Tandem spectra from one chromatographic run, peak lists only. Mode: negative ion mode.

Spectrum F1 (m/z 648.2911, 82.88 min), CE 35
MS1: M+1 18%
[197.915, 2], [253.234, 2],
[296.892, 2], [311.205, 1],
[349.036, 1], [398.258, 2],
[431.340, 1], [447.342, 3],
[451.957, 3], [463.346, 1],
[475.436, 2], [486.224, 2],
[496.421, 1], [504.578, 10],
[510.020, 2], [521.531, 1],
[558.618, 1], [560.183, 1],
[564.226, 100], [602.353, 12],
[603.362, 1], [604.416, 3],
[612.042, 1], [613.490, 5],
[620.477, 1], [629.472, 3],
[630.463, 8], [638.985, 5]

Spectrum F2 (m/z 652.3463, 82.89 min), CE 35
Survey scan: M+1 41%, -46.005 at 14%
[279.336, 53], [301.889, 17],
[411.267, 21], [504.595, 28],
[548.424, 21], [556.371, 12],
[566.669, 30], [568.018, 16],
[594.189, 24], [605.859, 75],
[606.807, 12], [607.769, 59],
[608.568, 81], [614.199, 14],
[629.067, 100], [633.892, 95],
[635.588, 19]

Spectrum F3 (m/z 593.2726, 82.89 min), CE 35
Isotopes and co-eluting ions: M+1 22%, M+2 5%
[223.057, 31], [241.082, 52],
[241.976, 3], [259.114, 5],
[277.268, 35], [278.204, 7],
[279.310, 3], [284.213, 2],
[285.688, 1], [299.143, 2],
[300.157, 7], [313.031, 1],
[315.134, 100], [316.147, 25],
[333.205, 17], [334.151, 2],
[413.069, 4], [431.141, 2],
[473.218, 1], [474.126, 1],
[504.300, 58], [505.006, 3],
[505.694, 1], [506.679, 1],
[513.363, 1], [531.702, 2],
[533.179, 3], [534.590, 3],
[537.934, 1], [548.215, 4],
[550.487, 1], [556.212, 2],
[558.260, 2], [578.381, 1],
[579.261, 3]

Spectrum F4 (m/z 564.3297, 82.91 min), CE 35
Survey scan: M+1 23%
[279.340, 2], [504.346, 100]

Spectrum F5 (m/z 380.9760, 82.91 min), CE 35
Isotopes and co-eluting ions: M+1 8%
[118.907, 100], [161.103, 4],
[168.989, 55], [180.798, 19],
[222.226, 4], [230.970, 63],
[239.180, 2], [249.274, 4],
[253.141, 8], [270.237, 10],
[271.037, 3], [274.060, 2],
[281.036, 11], [286.986, 2],
[296.866, 2], [313.030, 16],
[319.224, 7], [321.323, 11],
[328.219, 9], [331.011, 8],
[335.149, 25], [336.320, 7],
[337.348, 37], [339.171, 13],
[344.263, 5], [349.236, 4],
[363.336, 23], [366.342, 6]

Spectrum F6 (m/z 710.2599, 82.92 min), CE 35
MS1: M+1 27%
[249.215, 19], [250.115, 13],
[253.245, 33], [279.099, 29],
[289.101, 23], [301.307, 15],
[365.246, 11], [369.109, 44],
[399.482, 13], [445.411, 20],
[447.471, 25], [448.789, 14],
[456.317, 12], [459.342, 42],
[477.316, 88], [478.449, 32],
[487.465, 74], [503.355, 11],
[504.245, 16], [519.341, 56],
[523.205, 22], [532.045, 38],
[552.423, 13], [554.469, 45],
[563.503, 14], [564.624, 77],
[604.233, 13], [638.387, 18],
[641.230, 14], [649.333, 42],
[650.089, 97], [663.341, 51],
[664.080, 100], [665.985, 18],
[674.258, 17], [691.659, 22]

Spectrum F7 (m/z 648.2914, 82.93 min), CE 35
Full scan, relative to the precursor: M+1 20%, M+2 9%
[198.778, 2], [213.124, 1],
[262.168, 1], [309.146, 3],
[340.142, 3], [367.214, 2],
[423.432, 1], [457.370, 3],
[475.343, 1], [476.483, 2],
[496.415, 3], [504.352, 11],
[529.149, 2], [549.406, 4],
[560.477, 1], [564.229, 100],
[567.568, 1], [572.367, 4],
[575.317, 3], [588.011, 5],
[602.349, 9], [602.969, 1],
[604.185, 3], [610.219, 2],
[612.441, 3], [617.691, 4],
[630.239, 6]

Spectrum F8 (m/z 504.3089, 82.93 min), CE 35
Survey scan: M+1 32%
[242.080, 3], [279.276, 100],
[280.325, 30], [442.532, 3],
[459.302, 2], [460.677, 1]

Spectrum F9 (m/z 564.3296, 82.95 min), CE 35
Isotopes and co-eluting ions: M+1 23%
[279.274, 2], [504.334, 100],
[505.197, 1]

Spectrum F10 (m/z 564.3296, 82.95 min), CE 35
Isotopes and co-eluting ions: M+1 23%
[279.299, 1], [504.347, 59],
[505.359, 100]

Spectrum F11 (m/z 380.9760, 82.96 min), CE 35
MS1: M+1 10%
[118.990, 46], [149.197, 5],
[168.941, 100], [180.970, 3],
[181.970, 4], [192.938, 4],
[227.052, 4], [231.076, 62],
[236.905, 2], [253.179, 8],
[269.265, 1], [281.084, 9],
[293.233, 8], [295.367, 10],
[307.244, 18], [309.330, 4],
[311.892, 1], [313.337, 3],
[319.165, 7], [321.224, 6],
[323.261, 3], [331.166, 2],
[334.260, 3], [335.387, 7],
[337.274, 22], [341.111, 1],
[360.285, 11], [361.079, 5],
[362.175, 2], [363.317, 18],
[375.101, 2]

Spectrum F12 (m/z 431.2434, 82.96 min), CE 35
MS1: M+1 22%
[144.932, 100], [146.014, 11],
[163.024, 5], [267.297, 1],
[285.256, 6], [286.330, 1],
[413.335, 2], [414.434, 1]

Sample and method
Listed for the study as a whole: Petroselinum crispum, blank sample
Instrument: LTQ-FT (Thermo Fisher Scientific)
Run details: cultivar: Paramount; treatment: cultivation shelf grown, 34S labeled; organism: Petroselinum crispum; tissue: shoot
Data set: LC-MS analysis of parsley
Accession: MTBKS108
